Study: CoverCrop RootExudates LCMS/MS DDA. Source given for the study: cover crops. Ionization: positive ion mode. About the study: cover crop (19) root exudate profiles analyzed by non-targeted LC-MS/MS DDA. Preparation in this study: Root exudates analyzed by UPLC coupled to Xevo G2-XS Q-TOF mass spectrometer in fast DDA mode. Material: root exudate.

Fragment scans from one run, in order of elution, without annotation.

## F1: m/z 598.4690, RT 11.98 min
S [>50%]:
133.0888, 89.0609
M [15-50%]:
436.3278, 371.2400, 371.2195, 299.2965, 177.1192, 177.1087, 141.1640, 133.0824, 97.1025
W [<15%]:
581.4412, 561.3611, 540.3903, 537.4491, 532.2667, 507.3168, 473.3026, 440.3561, 405.2609, 369.1919, 367.1813, 360.9920, 344.3146, 321.2324, 300.2979, 258.9958, 221.1340, 212.2493, 211.2324, 177.1006, 159.1474, 127.1467, 117.0964, 117.0894, 57.0721

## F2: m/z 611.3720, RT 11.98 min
S [>50%]:
283.2674
M [15-50%]:
595.3920, 593.4315, 555.4062, 533.8398, 526.0783, 505.3077, 431.2452, 409.3336, 406.2206, 312.2939, 311.3253, 310.1795, 299.1222, 289.0887, 284.2706, 284.2610, 252.1572, 210.1173, 175.7974

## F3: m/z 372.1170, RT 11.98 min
S [>50%]:
316.0824
M [15-50%]:
260.0188, 149.0979
W [<15%]:
317.0871, 261.0257, 167.9962, 149.1075, 121.0693, 121.0643

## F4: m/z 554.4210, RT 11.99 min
S [>50%]:
133.0875
M [15-50%]:
537.4443, 513.3068, 489.1779, 456.4503, 453.2526, 340.2081, 299.2981, 268.3205, 185.1475, 177.1165, 170.0414, 111.1243, 89.0582
W [<15%]:
543.8769, 533.6716, 525.2960, 465.2883, 299.3101, 230.1408, 197.2222, 143.0710, 99.1204

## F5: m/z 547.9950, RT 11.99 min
S [>50%]:
530.3830, 485.4673, 426.7013, 378.3232, 366.0611, 216.0411, 118.0489, 100.1220, 83.0858
M [15-50%]:
530.5669, 507.3461, 487.0417, 473.2735, 464.4538, 455.1093, 395.3386, 332.2238, 321.2306

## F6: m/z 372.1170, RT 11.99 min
S [>50%]:
316.0832
M [15-50%]:
260.0198, 149.0965
W [<15%]:
317.0846, 167.9941, 166.9837, 121.0696, 121.0627, 57.0740

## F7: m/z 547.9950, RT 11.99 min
S [>50%]:
519.8165, 467.2166, 428.2467, 410.2343, 367.1866, 229.1641
M [15-50%]:
545.9090, 508.3407, 505.2310, 485.4260, 484.9966, 456.6894, 449.2623, 448.2271, 420.2205, 369.2738, 362.1716, 321.2483, 287.2779, 191.0945, 177.1134, 135.0731, 100.1137

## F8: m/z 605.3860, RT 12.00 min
S [>50%]:
587.4891, 572.8608, 426.7559, 414.2982, 345.7989, 89.0642

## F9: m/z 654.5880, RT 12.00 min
S [>50%]:
297.2811
M [15-50%]:
311.2907, 283.2694, 283.2568, 269.2536
W [<15%]:
632.3870, 626.3950, 602.3456, 569.3309, 531.4077, 531.2775, 512.2657, 470.2017, 455.2124, 432.7852, 412.2372, 367.1825, 341.1991, 325.3071, 312.3032, 311.3053, 311.2675, 298.2814, 284.2776, 284.2695, 275.1892, 270.2623, 270.2489, 269.2415, 238.1552, 210.1493, 197.0085, 126.0671, 117.0876

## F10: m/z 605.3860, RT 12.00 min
S [>50%]:
390.1708

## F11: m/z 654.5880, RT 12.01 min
S [>50%]:
311.2946, 297.2759, 283.2643
M [15-50%]:
297.2880, 284.2688, 269.2531, 269.2403
W [<15%]:
636.3488, 626.1636, 626.0860, 614.3399, 612.4017, 541.9982, 537.4285, 531.4410, 424.0402, 420.3565, 400.2651, 384.1696, 315.2964, 312.3000, 298.2780, 272.1535, 270.2450, 233.1582, 221.1452, 200.1445, 183.1373, 182.1508, 166.0905, 159.0562, 97.1045, 85.1029

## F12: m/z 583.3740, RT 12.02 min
S [>50%]:
461.1628, 460.1693, 133.0833
M [15-50%]:
487.3125, 414.7799, 386.7756, 314.2202, 305.9914, 117.0887

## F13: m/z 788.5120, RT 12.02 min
S [>50%]:
788.5163
W [<15%]:
782.4993, 747.4653, 727.7424, 715.9196, 715.4953, 675.0847, 675.0533, 656.6624, 651.7454, 636.3401, 627.3719, 626.7310, 613.7950, 583.9062, 582.6851, 562.5439, 501.3170, 486.8637, 409.2641, 379.2848, 367.1875, 237.1659, 231.1983, 177.1120, 175.1385, 173.1509, 133.0972, 115.1113, 101.1043

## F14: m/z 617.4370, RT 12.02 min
S [>50%]:
448.2018, 417.3421, 289.1530
M [15-50%]:
600.5095, 581.4032, 572.0632, 520.3990, 520.3595, 509.0018, 491.5195, 490.2344, 437.2014, 426.9113, 373.2320, 290.8202, 264.1298, 230.1268, 216.1514, 213.1081, 151.1189

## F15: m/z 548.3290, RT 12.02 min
S [>50%]:
477.1209, 469.3166, 468.1225, 456.0055, 451.3165, 448.2292, 448.2122, 428.2921, 419.4247, 371.7126, 367.2717, 320.2081, 220.1422, 212.2331, 204.1212, 112.1011, 108.0899, 97.0978
M [15-50%]:
531.4144, 343.3694, 339.2709, 235.2024, 146.0564

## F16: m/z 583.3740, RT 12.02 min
S [>50%]:
462.1848, 461.1774, 460.1659, 453.3784

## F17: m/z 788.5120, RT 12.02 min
S [>50%]:
788.5200
W [<15%]:
713.7716, 640.7451, 484.1901, 438.9805, 409.6828, 291.2181, 231.2031, 231.1950, 173.1525, 117.0908, 101.1013

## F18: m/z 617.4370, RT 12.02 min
S [>50%]:
600.2632, 599.4182, 588.6876, 548.3583, 476.9853, 448.2158, 415.1791, 388.3487, 383.1852, 324.1543, 131.0732
M [15-50%]:
605.8406, 562.4556, 455.3326, 414.2430, 391.2347, 367.2016, 306.2079

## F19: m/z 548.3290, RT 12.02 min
S [>50%]:
508.3466, 368.2188, 367.1868, 321.7229, 279.2128, 275.1498, 226.2579, 181.1549, 158.0521, 117.0978, 93.1022, 81.0298
M [15-50%]:
545.4877, 419.2677, 402.7846

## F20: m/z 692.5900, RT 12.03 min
S [>50%]:
309.2796
M [15-50%]:
310.2831
W [<15%]:
564.3508, 366.7491, 161.1364

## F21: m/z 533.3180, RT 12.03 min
S [>50%]:
504.2701, 412.2551, 367.1881, 322.2387, 251.1702, 210.1636
M [15-50%]:
516.1548, 496.5490, 434.3848, 397.3526, 278.2742, 191.0830, 112.1117

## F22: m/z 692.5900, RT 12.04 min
S [>50%]:
309.2776
W [<15%]:
578.0289, 577.6984, 553.3531, 347.2179, 310.2802, 292.2233, 274.1790

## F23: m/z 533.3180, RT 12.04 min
S [>50%]:
513.1919, 487.5588, 448.2186, 409.1171, 391.3151, 389.7485, 309.2585, 306.1393, 298.1323, 268.9833, 182.1599, 112.1124
M [15-50%]:
488.4687, 382.7603, 315.1860, 230.1123, 115.1071

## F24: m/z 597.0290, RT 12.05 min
S [>50%]:
579.5044, 577.6968, 557.4310, 403.2346, 396.7265, 321.3033, 310.1496, 215.1741, 187.0474, 158.0933, 144.0818, 96.0939
M [15-50%]:
583.3726, 576.3719, 528.9995, 389.2419, 366.0318, 319.2337, 283.1547, 282.2754, 254.1354

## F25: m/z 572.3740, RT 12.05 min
S [>50%]:
419.7285, 175.1372, 175.1285, 117.0922, 59.0504
M [15-50%]:
558.6605, 523.8383, 516.9075, 455.3971, 448.3029, 434.1558, 421.1755, 409.2575, 244.1374, 210.1144, 203.1948, 157.1232, 117.0998, 100.1163

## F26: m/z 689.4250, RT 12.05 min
S [>50%]:
602.8925, 575.0322, 571.3411, 406.2426, 345.1122, 310.2144, 251.1721, 222.1505, 117.0866
M [15-50%]:
685.4332, 671.4459, 646.3551, 589.2490, 542.4199, 533.4299, 525.4315, 457.7484, 383.1783, 374.1736, 367.1938, 207.1441, 203.1623, 200.1470, 194.1184, 165.1105, 165.1013, 112.1118

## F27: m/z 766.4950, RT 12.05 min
S [>50%]:
766.5007
W [<15%]:
746.1191, 731.3872, 716.4614, 713.1293, 694.8014, 679.0835, 677.7184, 650.9214, 631.2186, 628.1506, 626.0640, 588.3577, 557.7831, 553.3906, 538.6719, 512.0643, 487.2513, 459.8193, 423.3007, 394.2548, 367.1875, 324.3511, 307.1620, 247.1096, 246.1281, 196.1358

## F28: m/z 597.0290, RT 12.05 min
S [>50%]:
581.3539, 553.3757, 545.3500, 541.4012, 516.1775, 512.0807, 508.0194, 486.8654, 451.2449, 421.1519, 367.1955, 319.2321, 298.2812, 161.1301, 137.1001, 126.0976, 89.0784
M [15-50%]:
524.2631, 375.2957, 115.0789

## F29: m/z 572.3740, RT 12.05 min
S [>50%]:
389.2518, 188.1016, 166.1028, 117.0938
M [15-50%]:
533.9838, 505.3405, 501.2011, 447.2935, 306.2442, 291.2234, 223.1104, 157.1237, 118.1003, 101.0935

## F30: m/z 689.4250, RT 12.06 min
S [>50%]:
649.4108, 604.1415, 570.4097, 367.1826, 227.1293, 200.1471, 186.1320, 185.1208
M [15-50%]:
680.4557, 679.3943, 667.9005, 604.0721, 583.3071, 510.5435, 469.3071, 461.2769, 394.4725, 358.1940, 277.1483, 223.1409, 213.1010, 200.1397, 143.0790, 117.0923

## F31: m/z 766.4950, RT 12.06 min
S [>50%]:
766.5022
W [<15%]:
761.3927, 759.0223, 738.1410, 734.0840, 730.6550, 716.4351, 666.5966, 647.3486, 630.6288, 598.2735, 525.3537, 483.3870, 471.1700, 467.3285, 454.1785, 418.2272, 379.3154, 306.1956, 259.1694, 243.8133, 175.1281

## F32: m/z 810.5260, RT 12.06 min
S [>50%]:
810.5270
W [<15%]:
808.8765, 800.2976, 799.9913, 769.3824, 765.3705, 753.7751, 728.9613, 710.4337, 687.5275, 682.3386, 666.2363, 617.2776, 610.1806, 596.7197, 595.8438, 467.3133, 466.1862, 463.1551, 383.1687, 313.1998, 299.1451, 256.1719, 176.1502, 175.1411, 175.1268, 145.0885

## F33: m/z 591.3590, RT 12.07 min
S [>50%]:
574.4058, 535.3461, 505.3356, 448.2200, 424.2724, 355.0770, 333.2566, 310.3246, 247.0027, 117.0890
M [15-50%]:
517.3320, 462.2118, 394.3763, 335.1953, 113.0581

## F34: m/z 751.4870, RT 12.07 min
S [>50%]:
751.4896
W [<15%]:
728.7906, 711.4072, 711.3795, 711.3611, 702.4695, 689.5003, 635.4048, 634.8823, 632.6943, 627.7917, 611.7126, 599.3168, 588.1534, 581.3726, 563.6163, 559.9784, 549.3762, 536.0829, 525.3494, 474.3125, 417.2415, 408.1032, 346.3150, 331.2108, 288.1883, 195.9779, 184.1206, 126.1371

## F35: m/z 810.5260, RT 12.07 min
S [>50%]:
810.5265
W [<15%]:
806.7338, 805.0394, 802.5212, 797.5110, 796.4565, 773.4939, 771.6917, 755.9368, 755.2658, 753.4402, 744.3840, 726.3819, 711.3911, 708.4099, 689.7733, 664.3943, 640.7294, 573.4133, 540.6735, 536.3500, 481.2295, 479.3456, 465.1918, 385.1758, 329.0906, 289.0807, 240.1142

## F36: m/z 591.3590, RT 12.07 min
S [>50%]:
505.3667, 454.3609, 255.1939, 183.1063
M [15-50%]:
564.4177, 563.3029, 559.3560, 556.4860, 545.0298, 529.4724, 480.4369, 445.7895, 428.2830, 398.8326, 367.1974, 279.1926, 144.0806, 90.0655, 89.0595

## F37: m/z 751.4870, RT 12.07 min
S [>50%]:
751.4973
W [<15%]:
737.4709, 736.1666, 716.5118, 713.8500, 712.4009, 711.3983, 707.5155, 707.4813, 694.9321, 684.9443, 677.3741, 669.9749, 547.2630, 545.2803, 510.5657, 501.3034, 475.2944, 215.1464, 159.1453

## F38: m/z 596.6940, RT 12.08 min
S [>50%]:
579.2897, 577.3616, 527.4639, 407.9915, 373.2610, 301.7290, 215.0604, 158.1144, 108.0826
M [15-50%]:
575.4587, 571.6628, 537.3464, 505.3440, 483.3591, 282.1574, 175.0959, 89.0454

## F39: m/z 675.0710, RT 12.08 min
S [>50%]:
563.3785, 505.3387, 194.1186, 185.1152
M [15-50%]:
654.4270, 649.3739, 648.1658, 626.7750, 621.4078, 556.7197, 521.3165, 462.2956, 387.2491, 329.1884, 249.1696, 191.1287, 172.0974, 165.0990, 115.0752, 113.0703

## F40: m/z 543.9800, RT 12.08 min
S [>50%]:
463.1944, 463.1772
M [15-50%]:
531.4639, 501.8005, 462.1646
W [<15%]:
532.2155, 529.9806, 527.4648, 527.0563, 505.2925, 503.3407, 464.4319, 463.3462, 446.2772, 333.1711, 324.3289, 312.8445, 303.1932, 259.1175, 224.1661, 203.1094, 164.9351, 147.0830, 139.0702, 137.1277
